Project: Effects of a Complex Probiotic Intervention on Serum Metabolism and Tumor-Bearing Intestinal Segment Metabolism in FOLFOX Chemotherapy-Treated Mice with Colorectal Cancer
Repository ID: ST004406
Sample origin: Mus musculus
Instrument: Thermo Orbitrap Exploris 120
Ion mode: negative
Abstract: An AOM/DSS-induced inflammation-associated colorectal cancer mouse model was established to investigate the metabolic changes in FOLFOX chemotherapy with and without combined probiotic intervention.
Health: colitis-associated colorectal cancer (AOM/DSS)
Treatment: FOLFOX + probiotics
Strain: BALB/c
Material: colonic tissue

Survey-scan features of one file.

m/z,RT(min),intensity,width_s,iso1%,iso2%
204.012,2.11,3.4e5,5,-,-
257.175,2.11,2.6e5,5,-,-
247.042,2.11,2.5e5,3,-,-
255.159,2.11,2.3e5,5,-,-
304.130,2.11,1.4e5,3,-,-
266.089,2.12,2.5e5,3,-,-
188.971,2.12,2.1e5,7,-,-
209.948,2.13,9.7e5,18,-,-
339.013,2.13,5.7e5,3,-,-
119.947,2.13,3.2e5,24,-,-
191.082,2.13,3.2e5,3,-,-
230.030,2.13,1.8e5,3,-,-
225.926,2.14,1.9e5,23,-,-
327.217,2.14,1.9e5,3,-,-
189.034,2.14,1.6e5,3,-,-
201.124,2.16,1.5e6,3,10,-
343.129,2.16,2.6e5,3,-,-
352.077,2.16,2.1e5,4,-,-
172.994,2.16,1.6e5,7,-,-
406.124,2.16,1.6e5,3,25,-
286.101,2.16,1.5e5,3,-,-
129.030,2.17,1.3e6,3,-,-
231.134,2.17,7.2e5,3,11,-
86.024,2.17,6.4e5,4,-,-
445.189,2.17,4.4e5,3,24,-
363.151,2.17,3.8e5,3,-,-
259.075,2.17,3.3e5,3,-,-
300.155,2.17,3.1e5,3,-,-
235.108,2.17,2.0e5,3,-,-
336.061,2.17,2.0e5,6,-,-
273.065,2.17,1.7e5,6,-,-
214.007,2.17,1.5e5,3,-,-
251.103,2.18,1.9e6,4,12,-
288.083,2.18,1.5e6,3,7,-
306.070,2.18,4.5e5,4,-,-
202.987,2.18,4.2e5,9,-,-
187.009,2.18,3.7e5,8,-,-
322.044,2.18,2.9e5,4,-,-
336.080,2.18,2.8e5,3,-,-
222.090,2.18,2.8e5,4,25,-
342.058,2.18,2.2e5,4,-,-
317.150,2.18,1.5e5,3,-,-
305.073,2.19,1.8e6,3,-,-
306.057,2.19,8.5e5,4,-,-
278.054,2.19,7.6e5,4,-,-
127.001,2.19,7.5e5,16,-,-
157.025,2.19,6.2e5,10,-,-
548.158,2.19,4.3e5,3,-,-
328.039,2.19,4.2e5,4,-,-
464.177,2.19,3.7e5,3,33,-
142.975,2.19,2.9e5,14,-,-
113.035,2.19,2.8e5,14,-,-
510.157,2.19,2.8e5,4,25,-
280.051,2.19,2.6e5,3,-,-
521.139,2.19,2.1e5,3,-,-
153.030,2.19,1.9e5,4,-,-
573.153,2.19,1.9e5,5,27,-
332.109,2.19,1.9e5,3,-,-
302.098,2.20,1.4e6,4,-,-
160.040,2.20,1.2e6,4,-,-
204.030,2.20,6.6e5,4,12,-
393.161,2.20,3.5e5,5,-,-
545.183,2.20,3.4e5,3,-,-
330.166,2.20,3.0e5,6,-,-
324.080,2.20,2.6e5,4,-,-
422.058,2.20,2.1e5,5,-,-
340.054,2.20,1.7e5,4,-,-
145.014,2.21,4.6e5,7,-,-
203.028,2.21,1.6e5,7,-,-
162.939,2.22,6.2e5,32,-,-
400.108,2.22,1.6e5,5,-,-
229.007,2.23,2.5e5,13,-,-
232.118,2.23,2.0e5,3,-,-
230.996,2.25,1.7e6,3,8,-
381.227,2.25,3.2e5,5,24,-
227.103,2.25,1.8e5,4,-,-
252.978,2.25,1.7e5,3,-,-
315.973,2.25,1.5e5,3,-,-
253.049,2.25,1.5e5,3,-,-
394.161,2.26,6.0e5,5,21,-
311.074,2.26,1.7e5,10,-,-
457.156,2.26,1.6e5,4,-,-
485.220,2.26,1.5e5,4,-,-
172.097,2.27,1.9e5,4,-,-
190.071,2.27,1.6e5,3,-,-
530.278,2.27,1.6e5,11,31,-
101.981,2.27,1.5e5,26,-,-
143.991,2.28,4.7e5,18,-,-
249.091,2.28,3.4e5,5,-,-
447.190,2.28,2.2e5,4,-,-
206.974,2.29,2.7e5,26,-,-
222.951,2.29,2.4e5,26,-,-
159.965,2.29,1.5e5,18,-,-
260.077,2.30,8.4e5,8,11,-
215.027,2.31,6.3e5,4,-,-
134.047,2.31,5.0e5,25,-,-
212.053,2.31,4.1e5,4,-,-
228.027,2.31,2.1e5,5,-,-
231.002,2.31,1.8e5,4,-,-
100.040,2.31,1.7e5,9,-,-
220.082,2.32,9.8e5,7,8,-
119.035,2.32,9.5e5,7,4,-
351.139,2.32,8.8e5,4,15,-
251.103,2.32,6.0e5,4,14,-
544.266,2.32,4.1e5,3,26,-
568.266,2.32,3.0e5,3,32,-
288.039,2.32,2.3e5,5,-,-
291.014,2.32,1.5e5,3,-,-
225.054,2.34,5.9e5,7,-,-
231.134,2.34,4.9e5,5,-,-
280.103,2.34,4.4e5,7,11,-
101.060,2.34,3.6e5,4,-,-
242.051,2.34,3.1e5,10,-,-
222.098,2.36,1.4e6,4,9,-
236.078,2.36,7.4e5,4,-,-
258.074,2.36,4.9e5,4,-,-
621.302,2.36,4.8e5,3,35,-
578.345,2.36,2.7e5,3,-,-
299.073,2.36,2.0e5,5,-,-
192.052,2.36,1.6e5,5,-,-
597.302,2.37,2.6e5,3,-,-
520.266,2.37,2.3e5,3,-,-
495.271,2.37,1.7e5,4,-,-
550.313,2.38,2.1e5,3,-,-
188.082,2.39,1.5e6,5,10,-
595.287,2.39,7.0e5,3,31,-
251.014,2.39,2.5e5,5,-,-
546.280,2.40,9.2e5,3,28,-
609.276,2.40,6.8e5,3,31,-
562.254,2.40,6.1e5,3,26,-
625.249,2.40,5.3e5,3,-,-
229.032,2.40,3.2e5,4,-,-
301.201,2.40,2.6e5,5,-,-
647.231,2.40,2.5e5,3,-,-
631.257,2.40,2.0e5,3,-,-
606.288,2.40,1.9e5,3,-,-
581.222,2.40,1.7e5,4,-,-
206.027,2.40,1.5e5,17,-,-
183.015,2.41,1.5e6,7,6,-
522.282,2.41,1.3e6,3,25,-
518.227,2.41,2.8e5,3,-,-
156.990,2.42,1.8e6,34,5,9
219.977,2.42,5.1e5,14,-,-
203.999,2.42,3.8e5,13,13,-
283.028,2.42,3.5e5,11,20,-
299.005,2.42,2.5e5,11,-,-
99.006,2.42,2.2e5,16,-,-
236.991,2.42,1.9e5,13,-,-
286.002,2.42,1.7e5,11,-,-
510.282,2.42,1.7e5,3,-,-
201.087,2.45,7.2e5,5,-,-
496.266,2.45,5.2e5,3,-,-
681.321,2.45,4.1e5,3,-,-
299.185,2.45,3.9e5,6,18,-
684.296,2.45,3.7e5,3,-,-
291.097,2.45,2.8e5,5,-,-
264.083,2.45,2.2e5,4,-,-
358.168,2.45,2.0e5,3,-,-
597.302,2.46,1.7e6,3,30,-
75.008,2.46,7.5e5,17,-,-
329.232,2.46,5.9e5,5,20,-
155.001,2.46,4.5e5,37,-,-
309.057,2.46,4.1e5,4,-,-
303.093,2.46,3.5e5,6,-,-
404.061,2.46,2.8e5,4,-,-
349.099,2.46,2.5e5,20,-,-
388.085,2.46,2.4e5,4,-,-
379.146,2.46,2.2e5,4,-,-
316.150,2.46,2.2e5,7,-,-
328.077,2.46,1.6e5,7,-,-
173.092,2.46,1.5e5,4,-,-
201.124,2.47,1.5e6,3,-,-
306.082,2.47,1.3e6,4,21,13
262.048,2.47,1.3e6,4,12,9
351.131,2.47,1.2e6,3,-,-
249.048,2.47,1.1e6,4,-,-
322.060,2.47,1.0e6,4,16,-
367.105,2.47,9.0e5,3,-,-
411.140,2.47,8.0e5,3,34,-
281.113,2.47,5.7e5,3,-,-
204.063,2.47,4.4e5,3,-,-
427.117,2.47,3.9e5,3,-,-
265.022,2.47,3.2e5,4,-,-
509.118,2.47,2.3e5,3,-,-
325.034,2.47,2.0e5,3,-,-
493.142,2.47,1.9e5,3,-,-
165.068,2.47,1.9e5,5,-,-
260.059,2.47,1.9e5,3,-,-
150.015,2.47,1.7e5,11,-,-
312.031,2.47,1.6e5,3,-,-
364.086,2.48,1.3e6,3,18,-
367.061,2.48,1.0e6,3,-,-
565.174,2.48,1.0e6,3,-,-
380.060,2.48,8.2e5,3,-,-
469.144,2.48,7.8e5,3,-,-
601.151,2.48,7.4e5,3,-,-
383.034,2.48,6.1e5,3,-,-
447.162,2.48,5.7e5,3,-,-
485.117,2.48,5.0e5,3,-,-
146.045,2.48,4.2e5,5,-,-
